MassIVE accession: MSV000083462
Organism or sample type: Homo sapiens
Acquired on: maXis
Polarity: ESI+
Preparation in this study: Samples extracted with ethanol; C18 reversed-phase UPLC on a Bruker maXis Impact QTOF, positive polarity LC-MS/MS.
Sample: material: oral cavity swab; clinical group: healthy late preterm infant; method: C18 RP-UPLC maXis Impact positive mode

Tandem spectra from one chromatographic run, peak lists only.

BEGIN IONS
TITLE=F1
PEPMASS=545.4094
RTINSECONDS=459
487.375 1
503.338 1
543.394 3
545.411 100
END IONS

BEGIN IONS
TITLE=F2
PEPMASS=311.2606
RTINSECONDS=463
95.088 5
105.036 30
149.062 100
285.178 4
303.193 8
309.174 4
311.259 49
END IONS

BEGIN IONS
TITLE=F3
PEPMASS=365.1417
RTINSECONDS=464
89.061 5
105.033 3
119.086 4
127.115 5
149.098 4
151.101 5
189.010 3
201.154 6
219.093 6
237.103 12
243.102 4
251.052 4
251.079 5
319.163 5
335.198 4
365.140 100
END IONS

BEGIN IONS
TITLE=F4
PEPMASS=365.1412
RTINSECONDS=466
89.061 8
105.036 4
121.067 5
151.100 9
177.010 6
201.152 8
219.094 8
237.103 18
243.105 8
365.142 100
END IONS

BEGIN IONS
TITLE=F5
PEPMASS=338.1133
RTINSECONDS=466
95.086 30
98.977 100
116.987 41
134.999 40
158.999 88
177.010 60
338.116 84
END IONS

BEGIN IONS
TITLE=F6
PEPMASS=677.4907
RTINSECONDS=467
184.076 1
337.109 9
338.113 1
365.141 15
366.146 3
675.464 1
677.491 100
END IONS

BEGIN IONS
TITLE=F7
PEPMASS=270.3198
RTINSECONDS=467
71.088 5
85.103 16
143.090 3
270.320 100
END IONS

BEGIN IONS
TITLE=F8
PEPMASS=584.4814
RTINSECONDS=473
85.103 9
89.062 51
133.088 100
141.166 5
177.116 40
197.231 18
221.143 9
270.323 9
283.179 6
285.288 7
327.210 10
329.314 10
371.232 22
409.353 10
558.016 6
567.457 24
568.467 8
584.477 11
END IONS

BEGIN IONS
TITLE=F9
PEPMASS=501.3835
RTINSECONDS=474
154.089 1
499.382 12
501.383 100
END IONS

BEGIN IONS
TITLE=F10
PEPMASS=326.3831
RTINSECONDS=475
184.209 3
186.224 22
187.228 2
326.383 100
END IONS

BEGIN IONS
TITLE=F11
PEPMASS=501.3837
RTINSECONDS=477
498.368 2
499.383 37
501.383 100
END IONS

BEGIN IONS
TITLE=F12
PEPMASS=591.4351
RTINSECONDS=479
411.368 100
412.372 32
413.376 4
429.380 4
589.437 41
END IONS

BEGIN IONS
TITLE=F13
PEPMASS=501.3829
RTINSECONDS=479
331.219 2
411.371 2
498.373 2
499.382 36
501.383 100
END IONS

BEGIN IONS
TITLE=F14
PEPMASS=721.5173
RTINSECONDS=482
89.060 1
133.087 2
184.076 1
333.284 1
411.367 1
718.458 1
718.525 1
719.461 1
721.516 100
END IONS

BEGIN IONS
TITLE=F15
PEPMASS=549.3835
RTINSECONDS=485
337.109 4
545.412 2
546.412 41
547.416 13
549.384 100
END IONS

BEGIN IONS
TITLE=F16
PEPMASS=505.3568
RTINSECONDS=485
109.101 1
337.170 2
502.387 24
503.345 3
503.388 7
505.356 100
END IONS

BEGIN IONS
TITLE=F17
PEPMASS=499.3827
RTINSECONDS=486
89.061 6
121.066 5
133.088 7
177.112 2
289.257 2
315.181 2
381.279 2
385.152 3
441.213 6
496.269 2
497.282 19
497.367 45
499.382 100
END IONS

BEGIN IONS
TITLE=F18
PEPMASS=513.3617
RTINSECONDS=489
259.134 9
313.219 4
371.262 6
397.277 100
398.279 27
411.299 10
415.285 5
439.288 19
440.295 5
455.317 22
456.322 8
510.330 4
511.350 31
513.364 45
END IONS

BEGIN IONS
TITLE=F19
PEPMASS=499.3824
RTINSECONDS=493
381.282 9
441.216 2
467.356 2
468.359 2
481.369 3
496.346 2
497.285 15
497.366 44
499.381 100
END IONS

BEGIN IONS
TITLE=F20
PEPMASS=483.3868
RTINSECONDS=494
93.070 3
107.085 3
121.104 5
123.043 4
135.118 3
383.341 3
423.327 3
480.556 7
481.285 22
481.370 19
481.558 4
483.388 100
END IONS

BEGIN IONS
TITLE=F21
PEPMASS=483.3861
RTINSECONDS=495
107.087 4
138.094 3
154.088 3
423.331 5
425.212 3
463.326 3
465.376 3
480.558 8
481.283 49
481.339 9
481.371 15
481.554 5
483.386 100
END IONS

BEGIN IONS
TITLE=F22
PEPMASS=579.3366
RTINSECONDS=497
152.996 6
162.981 8
180.992 50
199.002 10
216.993 6
219.007 8
235.003 33
237.055 9
244.987 19
262.998 100
264.001 9
281.009 4
319.061 15
375.124 5
393.136 5
449.200 7
END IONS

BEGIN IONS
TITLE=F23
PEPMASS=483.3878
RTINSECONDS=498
105.037 3
135.116 3
138.093 3
156.105 2
405.321 3
421.312 3
423.339 3
443.322 6
463.321 3
480.347 4
480.558 15
481.287 24
481.337 12
481.367 15
481.558 5
483.386 100
END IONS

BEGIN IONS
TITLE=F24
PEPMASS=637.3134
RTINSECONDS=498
147.119 7
337.028 25
393.091 35
394.094 6
469.122 6
525.187 31
526.190 9
581.250 100
582.253 32
583.256 5
637.313 40
END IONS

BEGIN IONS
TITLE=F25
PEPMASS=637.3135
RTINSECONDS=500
147.118 8
239.049 5
337.028 27
393.091 40
394.095 6
469.123 6
525.187 33
526.190 10
581.249 100
582.254 33
583.256 6
637.314 36
END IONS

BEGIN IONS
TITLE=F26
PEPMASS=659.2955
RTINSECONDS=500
161.133 1
177.116 1
189.118 1
527.199 1
582.251 1
583.256 2
639.323 3
656.913 1
657.339 1
657.383 1
657.469 12
659.297 100
END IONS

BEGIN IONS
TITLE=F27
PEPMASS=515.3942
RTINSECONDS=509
217.122 1
313.252 3
371.257 2
397.279 1
399.293 2
400.285 1
455.319 1
457.340 2
475.320 2
477.338 5
495.354 3
496.347 1
512.340 1
512.374 1
513.276 1
513.362 11
513.430 1
515.397 100
END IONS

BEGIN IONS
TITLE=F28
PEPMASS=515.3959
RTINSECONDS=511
217.119 2
313.250 4
347.223 6
348.227 3
397.272 3
399.287 4
455.323 6
457.333 5
458.338 3
471.349 2
477.340 7
495.355 2
496.359 2
497.361 2
512.368 2
513.360 27
515.396 100
END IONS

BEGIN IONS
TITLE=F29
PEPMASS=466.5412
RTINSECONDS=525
85.101 2
121.103 2
123.117 2
214.254 2
242.281 2
311.298 11
353.263 2
368.357 14
369.357 2
447.331 1
464.335 3
466.540 100
END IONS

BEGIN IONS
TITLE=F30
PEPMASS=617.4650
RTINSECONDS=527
287.948 5
289.945 4
331.957 8
351.963 5
393.973 15
413.981 12
415.977 12
455.990 16
457.985 5
475.998 20
477.992 42
540.011 100
558.022 35
617.466 90
END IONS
